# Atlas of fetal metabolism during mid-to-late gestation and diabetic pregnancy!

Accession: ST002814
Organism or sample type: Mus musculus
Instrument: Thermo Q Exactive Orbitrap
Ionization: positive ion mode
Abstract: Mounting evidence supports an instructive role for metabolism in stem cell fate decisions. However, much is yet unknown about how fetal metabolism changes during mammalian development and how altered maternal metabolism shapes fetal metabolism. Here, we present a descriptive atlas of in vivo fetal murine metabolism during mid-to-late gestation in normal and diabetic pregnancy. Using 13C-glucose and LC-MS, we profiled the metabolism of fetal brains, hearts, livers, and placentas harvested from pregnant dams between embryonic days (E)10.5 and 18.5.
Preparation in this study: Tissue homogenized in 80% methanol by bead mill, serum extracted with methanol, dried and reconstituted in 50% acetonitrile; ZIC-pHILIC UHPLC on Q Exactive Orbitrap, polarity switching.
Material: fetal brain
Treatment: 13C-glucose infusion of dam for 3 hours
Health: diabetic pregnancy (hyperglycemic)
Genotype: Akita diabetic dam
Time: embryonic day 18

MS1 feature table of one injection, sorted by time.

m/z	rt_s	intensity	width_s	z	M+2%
335.1561	1034	7.4e3	279	-	-
223.9853	1034	6.5e3	275	-	-
118.0523	1034	6.4e3	80	-	-
340.0273	1034	6.2e3	206	-	-
250.1789	1034	4.5e3	55	-	-
418.8914	1038	2.3e4	216	-	-
199.9953	1038	1.3e4	202	-	-
438.8384	1038	7.8e3	160	-	-
261.9449	1038	6.8e3	269	-	-
222.9455	1038	6.5e3	160	-	-
244.9324	1038	4.7e3	42	-	-
212.1737	1041	4.2e4	24	-	-
96.9574	1041	1.1e4	303	-	-
152.0701	1041	3.9e3	21	-	-
374.9018	1045	2.5e4	220	1	-
90.1109	1045	6.7e3	272	-	-
216.1588	1045	4.9e3	255	-	-
220.1321	1045	4.0e3	31	-	-
212.1777	1048	4.3e4	34	-	-
215.9727	1048	1.1e4	149	-	-
536.8608	1048	6.0e3	139	-	-
321.9116	1048	5.5e3	121	-	-
253.1464	1048	5.3e3	118	-	-
141.1017	1048	3.9e3	24	-	-
219.9821	1052	3.5e4	227	-	-
260.9109	1052	6.4e3	55	-	-
370.2318	1052	4.9e3	89	-	-
120.9721	1055	4.7e4	299	-	-
340.9143	1055	2.4e4	125	-	-
136.9494	1055	1.9e4	138	-	-
212.1364	1055	1.7e4	24	-	-
178.9681	1055	9.9e3	135	-	-
359.9206	1055	8.7e3	209	-	-
212.0496	1055	8.4e3	24	-	-
240.9176	1055	5.2e3	45	-	-
116.0018	1055	4.2e3	41	-	-
203.9551	1059	3.3e4	293	-	-
126.0523	1059	1.7e4	100	-	-
384.9036	1059	1.0e4	65	-	-
218.8946	1059	9.9e3	93	-	-
215.0756	1059	7.0e3	293	-	-
458.8841	1059	6.8e3	55	-	-
356.0043	1059	6.3e3	227	-	-
122.9696	1059	5.9e3	220	-	-
164.9295	1062	3.3e4	65	-	-
296.9248	1062	3.1e4	114	-	-
195.9821	1062	2.7e4	184	-	-
422.8625	1062	1.5e4	55	-	-
196.9662	1062	1.1e4	174	-	-
187.9442	1062	9.8e3	62	-	-
161.9982	1062	6.0e3	241	-	-
140.9586	1062	5.0e3	184	-	-
244.9016	1062	4.6e3	31	-	-
458.8455	1062	4.4e3	31	-	-
169.0853	1062	4.2e3	59	-	-
286.1999	1062	4.1e3	73	-	-
162.9285	1065	3.5e4	303	-	-
212.1142	1065	1.5e4	34	-	-
306.9271	1065	8.8e3	52	-	-
198.9611	1065	8.8e3	55	-	-
462.8560	1065	7.1e3	48	-	-
121.9729	1065	6.3e3	73	-	-
278.9268	1065	5.3e3	38	-	-
214.9384	1065	5.2e3	14	-	-
242.9093	1065	4.9e3	24	-	-
462.1441	1065	4.8e3	31	-	-
223.0494	1065	4.6e3	72	-	-
252.0242	1065	3.9e3	27	-	-
212.1278	1069	5.2e4	100	-	-
362.8961	1069	1.9e4	48	-	-
340.0398	1069	1.2e4	48	-	-
524.8550	1069	1.0e4	48	-	-
146.9251	1069	5.8e3	28	-	-
283.2811	1069	4.9e3	17	-	-
186.9434	1072	9.0e4	58	-	-
202.9210	1072	8.5e4	52	-	-
212.1746	1072	4.2e4	31	-	-
218.9478	1072	3.1e4	55	-	-
406.8857	1072	1.8e4	48	-	-
296.0501	1072	1.7e4	55	-	-
188.9409	1072	1.2e4	58	-	-
262.9371	1072	1.1e4	52	-	-
264.9325	1072	8.9e3	45	-	-
528.8278	1072	8.4e3	45	-	-
298.9207	1072	8.1e3	65	-	-
280.9101	1072	7.5e3	34	-	-
204.9220	1072	7.3e3	34	-	-
384.8780	1072	7.3e3	31	-	-
300.9086	1072	4.6e3	17	-	-
143.0698	1072	4.5e3	24	-	-
240.9294	1072	4.4e3	17	-	-
226.9356	1076	6.5e4	45	1	15
268.8922	1076	5.1e4	34	-	-
186.9112	1076	1.6e4	45	-	-
362.0215	1076	1.3e4	45	-	-
328.9087	1076	1.2e4	27	-	-
284.9189	1076	9.7e3	34	-	-
212.0776	1076	9.2e3	52	-	-
490.8679	1076	7.1e3	17	-	-
424.0217	1076	6.6e3	38	-	-
512.8497	1076	6.2e3	17	-	-
608.8377	1076	5.3e3	24	-	-
447.3447	1076	4.6e3	104	-	-
150.0262	1076	3.8e3	38	-	-
212.0902	1079	9.2e4	38	-	-
292.9069	1079	5.3e4	27	1	14
206.9427	1079	4.3e4	55	-	-
212.0632	1079	3.8e4	28	-	-
358.8783	1079	3.6e4	24	-	-
180.9633	1079	2.8e4	51	-	-
308.8845	1079	2.7e4	27	-	-
250.9320	1079	2.4e4	55	-	-
226.9033	1079	1.7e4	34	-	-
530.8124	1079	1.6e4	21	1	-
374.8556	1079	1.6e4	27	-	-
402.0139	1079	1.1e4	31	-	-
266.8957	1079	9.3e3	21	-	-
306.9008	1079	8.2e3	27	-	-
480.8188	1079	7.0e3	17	-	-
167.0463	1079	5.8e3	160	-	-
95.0397	1079	5.1e3	93	-	-
158.1646	1083	1.8e5	76	1	-
484.8932	1083	4.6e4	38	-	-
398.8710	1083	2.5e4	28	-	-
312.9059	1083	2.3e4	31	-	-
464.8423	1083	2.2e4	21	-	-
356.8957	1083	1.8e4	31	-	-
414.8479	1083	1.4e4	28	-	-
570.8071	1083	1.0e4	20	-	-
440.8750	1083	9.1e3	58	-	-
636.7757	1083	8.8e3	14	-	-
546.7903	1083	7.0e3	17	-	-
396.8735	1083	6.9e3	17	-	-
212.0590	1086	4.7e4	55	-	-
378.8773	1086	1.9e4	31	-	-
444.8491	1086	1.3e4	31	-	-
286.9269	1086	1.2e4	31	-	-
212.0737	1086	1.0e4	55	-	-
506.8492	1086	8.6e3	14	-	-
678.7849	1089	5.6e3	14	-	-
570.8445	1093	7.0e4	27	-	-
446.8442	1093	6.1e4	31	-	-
663.8446	1093	4.2e4	27	-	-
789.8176	1093	2.5e4	21	-	-
579.8626	1093	2.2e4	24	-	-
612.8351	1093	1.6e4	21	-	-
166.9743	1093	1.5e4	86	-	-
696.8171	1093	1.4e4	21	-	-
707.8073	1093	1.1e4	14	-	-
759.3192	1093	1.0e4	21	-	-
665.8154	1093	9.3e3	20	-	-
728.3183	1093	8.5e3	21	-	-
749.7976	1093	8.1e3	17	-	-
380.8986	1096	1.6e5	38	1	-
526.8809	1096	1.4e5	34	1	-
340.8803	1096	1.3e5	34	-	-
632.8446	1096	1.1e5	27	1	-
716.8265	1096	1.1e5	27	1	-
402.8806	1096	1.1e5	34	1	-
548.8627	1096	9.8e4	31	1	-
800.8086	1096	8.5e4	27	1	-
424.8626	1096	7.4e4	31	-	-
380.8728	1096	7.3e4	31	-	-
464.8806	1096	6.9e4	34	-	-
884.7909	1096	6.6e4	27	1	-
610.8627	1096	5.8e4	31	-	-
654.8264	1096	5.7e4	27	-	-
694.8446	1096	5.5e4	27	1	-
674.8357	1096	5.0e4	24	-	-
968.7728	1096	4.2e4	27	1	-
705.8354	1096	4.1e4	24	-	-
256.0579	1096	4.1e4	334	-	-
676.8081	1096	4.0e4	27	-	-
758.8176	1096	4.0e4	27	-	-
738.8083	1096	4.0e4	27	-	-
442.8988	1096	3.7e4	34	-	-
621.8535	1096	3.6e4	27	-	-
842.7998	1096	3.6e4	21	-	-
778.8267	1096	3.5e4	27	-	-
590.8534	1096	3.3e4	24	-	-
727.8173	1096	3.2e4	21	-	-
747.8266	1096	3.1e4	21	-	-
592.8260	1096	3.1e4	27	-	-
853.7902	1096	3.0e4	21	-	-
685.8265	1096	3.0e4	24	-	-
822.7903	1096	2.9e4	27	-	-
769.8084	1096	2.8e4	24	-	-
926.7821	1096	2.7e4	21	-	-
643.8358	1096	2.7e4	24	-	-
128.9365	1096	2.6e4	17	-	-
906.7726	1096	2.6e4	27	-	-
601.8444	1096	2.4e4	27	-	-
698.7905	1096	2.4e4	31	-	-
895.7819	1096	2.4e4	21	-	-
552.8083	1096	2.3e4	31	-	-
486.8366	1096	2.3e4	27	-	-
614.8095	1096	2.3e4	31	-	-
831.8090	1096	2.2e4	21	-	-
937.7727	1096	2.1e4	21	-	-
212.0325	1096	2.1e4	82	-	-
212.1314	1096	2.0e4	31	-	-
216.0656	1096	1.9e4	82	-	-
862.8097	1096	1.8e4	27	-	-
873.8002	1096	1.7e4	21	-	-
979.7639	1096	1.6e4	21	-	-
946.7922	1096	1.5e4	24	-	-
559.8537	1096	1.5e4	24	-	-
760.7901	1096	1.3e4	27	-	-
358.8911	1096	1.3e4	27	-	-
168.9206	1096	1.3e4	24	-	-
405.1978	1096	1.3e4	320	-	-
675.3373	1096	1.2e4	17	-	-
801.3088	1096	1.1e4	21	2	-
948.7623	1096	1.0e4	17	-	-
517.8629	1096	1.0e4	17	-	-
717.3285	1096	9.3e3	21	-	-
927.2828	1096	9.3e3	14	-	-
928.7526	1096	9.0e3	21	-	-
843.3011	1096	8.8e3	21	-	-
633.3458	1096	8.6e3	17	2	-
957.7835	1096	8.5e3	14	-	-
623.8256	1096	8.3e3	17	-	-
664.3460	1096	8.3e3	17	-	-
833.7804	1096	7.7e3	17	-	-
537.8718	1096	7.1e3	21	-	-
658.7715	1096	6.9e3	21	-	-
622.3555	1096	6.8e3	21	-	-
168.9527	1096	6.7e3	14	-	-
686.3275	1096	6.4e3	17	-	-
219.0981	1096	5.0e3	41	-	-
144.1378	1096	4.6e3	72	-	-
274.9348	1100	1.7e5	28	-	-
358.9167	1100	1.1e5	34	-	-
486.8627	1100	8.6e4	31	-	-
252.9272	1100	5.8e4	31	-	-
140.9710	1100	5.6e4	75	-	-
142.0051	1100	3.5e4	86	-	-
208.9377	1100	3.1e4	34	-	-
508.8444	1100	2.9e4	31	-	-
811.7996	1100	2.7e4	21	-	-
105.0423	1100	2.7e4	34	-	-
147.9975	1100	2.0e4	24	-	-
864.7804	1100	1.8e4	17	-	-
915.7915	1100	1.7e4	21	-	-
530.8288	1100	1.6e4	27	-	-
780.7989	1100	1.4e4	21	-	-
143.9843	1100	1.4e4	34	-	-
257.0984	1100	1.4e4	38	-	-
990.7548	1100	1.3e4	21	-	-
636.7909	1100	1.2e4	24	-	-
168.9378	1100	1.1e4	24	-	-
706.3371	1100	1.0e4	20	-	-
165.0116	1100	9.6e3	31	-	-
168.9396	1100	8.7e3	14	-	-
720.7726	1100	8.7e3	21	-	-
885.2923	1100	8.2e3	14	2	-
844.7719	1100	7.6e3	17	-	-
177.1480	1100	7.2e3	337	-	-
804.7545	1100	7.1e3	24	-	-
106.9715	1103	2.1e5	24	-	-
212.9349	1103	5.5e4	31	-	-
128.9917	1103	3.1e4	24	-	-
128.9687	1103	2.9e4	21	-	-
228.9501	1103	2.5e4	65	-	-
128.9483	1103	1.8e4	17	-	-
128.9582	1103	1.7e4	24	-	-
184.9607	1103	1.6e4	72	-	-
169.0032	1103	1.3e4	24	-	-
168.9687	1103	1.3e4	21	-	-
170.9496	1103	1.1e4	31	-	-
782.7721	1103	1.1e4	31	-	-
104.0083	1103	7.7e3	17	-	-
118.0054	1103	7.0e3	62	-	-
128.9136	1106	2.5e4	24	-	-
808.7952	1106	1.8e4	14	-	-
640.8311	1106	1.8e4	17	-	-
724.8134	1106	1.6e4	17	-	-
682.8220	1106	1.6e4	21	-	-
671.8311	1106	1.4e4	21	-	-
850.7866	1106	1.4e4	14	-	-
766.8042	1106	1.4e4	14	-	-
713.8221	1106	1.2e4	17	-	-
735.8042	1106	1.2e4	24	-	-
892.7761	1106	1.2e4	17	-	-
934.7697	1106	1.2e4	14	-	-
693.8127	1106	1.2e4	14	-	-
777.7952	1106	1.1e4	24	-	-
903.7685	1106	9.8e3	17	-	-
861.7775	1106	9.5e3	24	-	-
755.8131	1106	9.0e3	14	-	-
819.7848	1106	8.3e3	24	-	-
564.8367	1110	3.1e4	14	-	-
648.8185	1110	3.0e4	14	-	-
732.8002	1110	3.0e4	14	-	-
396.8466	1110	2.4e4	14	-	-
502.8364	1110	2.2e4	14	-	-
480.8548	1110	2.1e4	14	-	-
710.8184	1110	1.6e4	14	-	-
462.8183	1110	1.6e4	14	-	-
586.8177	1110	1.5e4	14	-	-
824.7648	1110	5.4e3	28	-	-
250.8906	1113	1.6e5	14	-	-
312.8906	1113	8.6e4	17	-	-
334.8724	1113	7.4e4	17	-	-
290.8829	1113	7.2e4	17	-	-
396.8727	1113	5.2e4	17	-	-
542.8548	1113	4.3e4	17	-	-
356.8542	1113	3.9e4	17	-	-
290.9088	1113	3.3e4	17	-	-
228.9090	1113	3.1e4	21	-	-
418.8547	1113	2.7e4	14	-	-
374.8907	1113	2.6e4	17	-	-
186.9174	1113	2.3e4	17	-	-
626.8366	1113	1.9e4	14	-	-
268.9010	1113	1.9e4	14	-	-
224.9116	1113	1.4e4	27	-	-
144.9728	1113	1.2e4	17	-	-
86.9089	1113	6.4e3	14	-	-
350.8463	1117	5.0e4	14	-	-
306.8568	1117	4.7e4	17	-	-
412.8465	1117	4.0e4	14	-	-
558.8287	1117	3.7e4	10	-	-
268.8625	1117	1.9e4	14	-	-
390.8646	1117	1.8e4	14	-	-
84.9115	1117	1.4e4	34	-	-
212.0529	1117	1.2e4	38	-	-
266.8645	1120	1.3e5	17	-	-
328.8645	1120	6.2e4	17	-	-
366.8204	1120	4.1e4	17	-	-
428.8205	1120	3.8e4	17	-	-
322.8307	1120	3.8e4	28	-	-
574.8026	1120	3.1e4	14	-	-
212.1781	1120	2.8e4	27	-	-
212.0148	1120	2.4e4	31	-	-
490.8203	1120	1.6e4	14	-	-
144.9077	1120	1.4e4	28	-	-
136.9458	1120	9.6e3	31	-	-
144.9329	1120	9.2e3	17	-	-
244.9242	1120	6.9e3	20	-	-
282.8383	1124	1.7e5	27	-	-
122.9453	1124	1.6e5	34	-	-
344.8384	1124	8.1e4	27	-	-
444.7943	1124	6.2e4	27	-	-
202.8913	1124	5.3e4	31	-	-
306.8827	1124	5.1e4	28	-	-
382.7942	1124	5.0e4	31	-	-
244.8826	1124	4.8e4	28	-	-
590.7766	1124	4.4e4	14	-	-
80.9541	1124	4.2e4	38	-	-
284.8365	1124	4.0e4	27	-	-
628.7322	1124	3.5e4	17	-	-
506.7945	1124	2.9e4	27	-	-
160.8775	1124	2.9e4	14	-	-
728.6880	1124	2.8e4	10	-	-
406.8386	1124	2.4e4	27	-	-
272.0318	1124	2.2e4	38	-	-
828.6428	1124	2.2e4	14	-	-
346.8365	1124	1.9e4	27	-	-
592.7749	1124	1.9e4	14	-	-
446.7923	1124	1.9e4	31	-	-
528.7763	1124	1.8e4	21	-	-
404.7759	1124	1.5e4	24	-	-
384.7921	1124	1.3e4	27	-	-
124.9434	1124	1.3e4	27	-	-
790.6873	1124	1.3e4	24	-	-
178.9023	1124	1.3e4	24	-	-
160.8924	1124	8.8e3	24	-	-
228.0058	1124	8.4e3	35	-	-
308.8807	1124	7.9e3	14	-	-
606.7503	1127	6.0e4	35	-	-
644.7063	1127	3.9e4	41	-	-
338.8046	1127	3.5e4	35	-	-
544.7504	1127	3.2e4	38	-	-
160.9240	1127	2.6e4	28	-	-
744.6614	1127	2.5e4	42	-	-
706.7054	1127	2.1e4	27	-	-
608.7485	1127	1.9e4	31	-	-
160.9546	1127	1.9e4	31	-	-
726.6807	1127	1.1e4	24	-	-
634.7143	1127	9.6e3	31	-	-
683.6922	1127	8.2e3	38	-	-
277.0937	1130	7.3e4	79	1	12
176.9012	1130	4.2e4	28	-	-
324.8542	1130	3.0e4	27	-	-
176.9363	1130	2.4e4	31	-	-
524.7664	1130	1.9e4	42	-	-
94.9264	1130	1.8e4	31	-	-
222.9010	1130	1.5e4	27	-	-
245.9780	1130	1.3e4	41	-	-
734.6690	1130	1.3e4	31	-	-
250.0935	1130	1.2e4	45	-	-
420.7503	1130	1.1e4	65	-	-
112.9311	1130	1.0e4	89	-	-
81.9881	1130	1.0e4	21	-	-
250.0364	1130	1.0e4	62	-	-
653.6912	1130	8.9e3	35	-	-
212.1373	1130	8.8e3	41	-	-
753.6471	1130	7.9e3	35	-	-
160.9098	1130	7.4e3	21	-	-
808.6594	1130	6.9e3	14	-	-
